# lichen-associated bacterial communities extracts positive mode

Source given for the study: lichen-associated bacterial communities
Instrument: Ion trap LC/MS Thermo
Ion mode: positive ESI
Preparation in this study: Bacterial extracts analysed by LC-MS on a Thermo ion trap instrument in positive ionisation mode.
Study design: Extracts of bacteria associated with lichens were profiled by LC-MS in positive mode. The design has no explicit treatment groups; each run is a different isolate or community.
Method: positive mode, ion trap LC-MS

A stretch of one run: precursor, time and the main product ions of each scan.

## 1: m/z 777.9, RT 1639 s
775.6 334
759.9 777
759.2 597
709.5 484
687.6 519
681.2 209
677.7 338
669.4 999
665.3 415
661.6 289
652.8 377
651.4 247
616.2 389
591.1 321
533.0 228
475.6 224
461.3 262
330.2 318

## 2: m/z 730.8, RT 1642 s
723.5 283
715.2 244
713.3 999
712.4 725
698.9 623
698.0 429
679.3 551
668.5 373
662.0 740
661.1 246
644.3 533
630.2 293
614.2 513
600.4 360
592.1 745
509.6 376
304.4 983
252.0 510

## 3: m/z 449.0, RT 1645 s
449.3 135
444.0 76
440.6 63
431.1 41
430.0 92
426.8 35
425.2 49
421.2 38
420.2 61
405.2 36
399.7 40
387.8 68
347.9 45
335.9 73
333.1 999
318.3 63
266.0 40
167.6 47

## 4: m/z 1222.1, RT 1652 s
1221.9 295
1203.0 38
1154.1 29
1108.2 108
1090.9 159
1090.1 999
991.1 64
990.1 653
979.3 54
977.9 174
957.3 84
890.1 156
878.9 33
877.9 174
780.0 43
778.1 61
766.2 52
678.1 48

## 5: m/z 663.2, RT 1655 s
663.3 529
648.0 141
644.8 999
631.8 211
621.0 110
614.5 127
599.3 258
590.3 198
578.3 291
572.9 137
559.6 191
549.2 213
531.0 196
504.3 628
477.2 258
391.5 190
335.2 444
328.9 272

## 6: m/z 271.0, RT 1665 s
185.0 750
184.3 180
168.8 209
166.7 88
139.8 24
138.8 12
128.8 106
116.9 74
110.6 30
108.9 44
104.8 23
98.9 999
93.0 52
86.6 189
85.3 16
82.7 41
81.1 81
79.0 125

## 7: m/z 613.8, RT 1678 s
613.8 670
599.2 390
595.3 858
585.2 450
583.0 470
577.5 650
567.6 458
567.0 299
555.4 999
530.3 310
517.2 921
504.9 353
458.2 299
455.3 345
444.6 378
342.7 659
328.0 359
287.4 356

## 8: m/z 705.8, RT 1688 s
705.4 755
688.1 358
686.8 447
677.4 597
672.9 265
662.0 999
645.0 245
636.9 235
632.3 356
629.2 293
597.4 315
593.3 431
583.9 407
528.1 495
407.8 364
377.1 358
336.0 378
322.8 454

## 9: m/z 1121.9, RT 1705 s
1105.3 73
1014.3 19
990.1 999
989.4 116
972.5 63
969.8 51
918.4 111
904.4 24
890.1 338
878.1 261
858.3 58
778.0 66
765.4 44
678.3 41
655.1 83
554.6 19
544.2 42
463.3 59

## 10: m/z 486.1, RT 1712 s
486.2 574
474.1 334
472.7 484
467.5 362
462.2 489
458.4 387
457.6 879
456.1 999
453.1 691
443.2 673
439.0 558
429.9 458
405.4 325
385.5 332
280.2 363
277.9 380
234.2 386
198.0 314

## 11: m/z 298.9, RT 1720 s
299.2 999
281.0 423
279.8 224
276.6 195
275.0 212
271.0 753
257.3 435
256.0 270
254.9 457
252.8 737
252.0 221
250.9 262
241.4 245
238.5 281
237.0 561
233.1 289
230.9 192
111.0 397

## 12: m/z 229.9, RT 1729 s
212.0 999
210.9 767
206.0 63
202.1 438
201.3 300
200.3 75
193.8 48
193.1 59
190.8 76
184.0 221
183.2 110
146.7 416
145.8 107
140.5 127
128.9 315
128.2 71
100.9 83
82.7 92

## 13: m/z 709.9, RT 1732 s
692.2 636
691.5 258
666.3 592
665.2 328
653.0 403
635.5 398
634.4 313
624.6 355
605.2 338
525.6 313
517.3 322
467.2 999
421.4 626
389.2 400
353.2 282
305.2 553
237.4 572
227.3 544

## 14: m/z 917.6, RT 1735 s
897.6 999
873.4 450
872.0 511
870.0 456
849.5 799
844.1 500
832.6 974
810.4 953
808.9 811
780.3 632
767.4 701
714.1 412
650.8 888
615.4 426
599.8 534
520.5 641
391.7 569
388.8 590

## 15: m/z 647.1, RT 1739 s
647.3 999
629.3 215
628.2 264
616.3 107
599.5 186
589.3 293
588.6 151
574.0 201
561.3 100
547.5 125
546.4 70
530.2 87
467.2 57
450.7 56
426.5 80
406.9 149
376.8 61
372.1 70

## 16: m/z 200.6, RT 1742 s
200.8 175
197.1 78
194.5 120
187.0 81
182.8 277
181.8 691
176.6 999
175.7 167
173.0 98
158.8 876
156.9 79
153.7 90
146.8 306
128.7 662
125.9 70
110.8 149
86.4 48
82.8 75

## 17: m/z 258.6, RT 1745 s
248.6 50
243.8 69
241.1 180
240.2 999
235.4 71
231.0 206
230.2 98
229.1 42
228.0 31
213.9 72
213.2 39
199.1 55
188.9 75
178.0 16
163.3 44
145.9 27
135.2 54
103.8 20

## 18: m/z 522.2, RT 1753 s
522.5 999
505.4 561
504.0 842
503.3 398
493.2 329
485.8 309
474.0 262
473.3 224
472.2 179
465.0 201
463.3 162
408.2 258
406.5 535
396.8 211
377.6 229
308.1 192
286.6 228
282.7 506

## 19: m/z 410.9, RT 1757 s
405.6 572
394.1 411
393.1 930
392.2 999
389.2 384
381.8 426
366.3 375
363.9 639
341.1 651
323.9 594
321.1 365
313.9 477
312.1 341
311.0 517
256.9 366
237.1 465
172.4 562
125.2 513

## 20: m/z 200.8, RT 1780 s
191.8 24
185.8 27
183.0 286
176.6 274
174.0 22
173.1 48
172.1 18
165.0 67
158.8 201
156.0 56
153.0 22
146.7 169
136.9 44
128.8 999
128.1 92
110.9 92
108.2 33
82.9 17

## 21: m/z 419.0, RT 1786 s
402.5 207
401.0 669
400.1 470
392.7 266
390.9 850
388.8 328
375.9 414
374.9 828
374.1 999
372.8 363
371.8 233
368.5 234
361.1 227
359.5 491
345.1 519
333.2 297
332.3 722
312.7 239

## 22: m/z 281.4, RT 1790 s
281.4 999
275.1 112
267.2 154
266.3 263
265.0 247
264.2 104
263.0 421
253.9 152
253.1 412
238.9 164
237.1 355
236.2 139
232.9 119
224.4 207
220.9 123
211.0 239
195.3 165
177.0 374

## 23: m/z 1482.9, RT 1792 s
1465.4 313
1455.0 341
1450.1 363
1423.8 290
1407.0 553
1399.1 689
1376.7 999
1354.4 358
1352.4 446
1346.1 382
1343.0 262
1330.4 291
1226.3 380
1199.4 685
1167.6 272
1155.1 380
1116.6 385
687.0 324

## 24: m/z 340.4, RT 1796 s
338.4 306
325.3 201
323.0 380
322.2 736
321.6 570
320.5 458
316.5 149
311.4 478
295.1 999
285.1 163
282.1 156
281.1 155
261.8 137
236.2 248
222.8 222
199.9 182
141.1 258
115.0 124

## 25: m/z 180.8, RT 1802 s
180.4 111
164.9 39
164.0 133
162.9 159
157.5 41
153.0 999
138.1 95
135.0 78
133.8 47
125.1 17
122.1 42
120.0 32
111.1 41
107.2 23
97.9 78
95.9 58
82.1 18
68.9 18

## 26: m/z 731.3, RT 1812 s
731.3 396
713.5 283
712.5 999
706.4 223
701.9 412
687.7 249
686.7 294
646.4 212
635.7 296
627.1 217
615.5 257
607.3 394
561.9 303
545.9 216
449.1 456
419.2 273
416.4 233
320.0 221

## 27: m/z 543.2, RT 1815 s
543.4 525
533.3 272
528.2 511
526.3 643
525.5 647
524.1 543
511.3 496
506.2 999
499.2 622
496.7 328
484.9 660
442.3 308
425.8 367
412.3 298
402.1 355
330.0 262
297.1 261
247.9 359

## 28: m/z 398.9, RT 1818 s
381.2 760
380.5 67
379.6 66
376.9 57
370.1 25
366.2 44
355.0 30
344.9 70
341.1 999
323.2 88
308.9 25
289.1 52
267.7 125
266.9 313
255.0 76
239.0 125
218.9 41
170.0 25

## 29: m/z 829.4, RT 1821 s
829.3 999
821.4 262
812.7 213
810.0 408
762.3 345
761.0 215
754.3 188
744.2 333
742.1 270
694.0 337
655.0 265
587.2 291
562.2 480
544.0 442
466.3 401
446.6 485
387.1 378
265.4 252

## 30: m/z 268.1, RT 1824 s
268.3 247
255.2 70
250.1 999
249.0 166
243.9 98
240.1 78
239.0 445
233.3 65
225.1 96
221.0 147
210.2 69
208.9 67
207.1 135
188.9 129
178.2 77
149.0 76
129.9 69
108.9 65
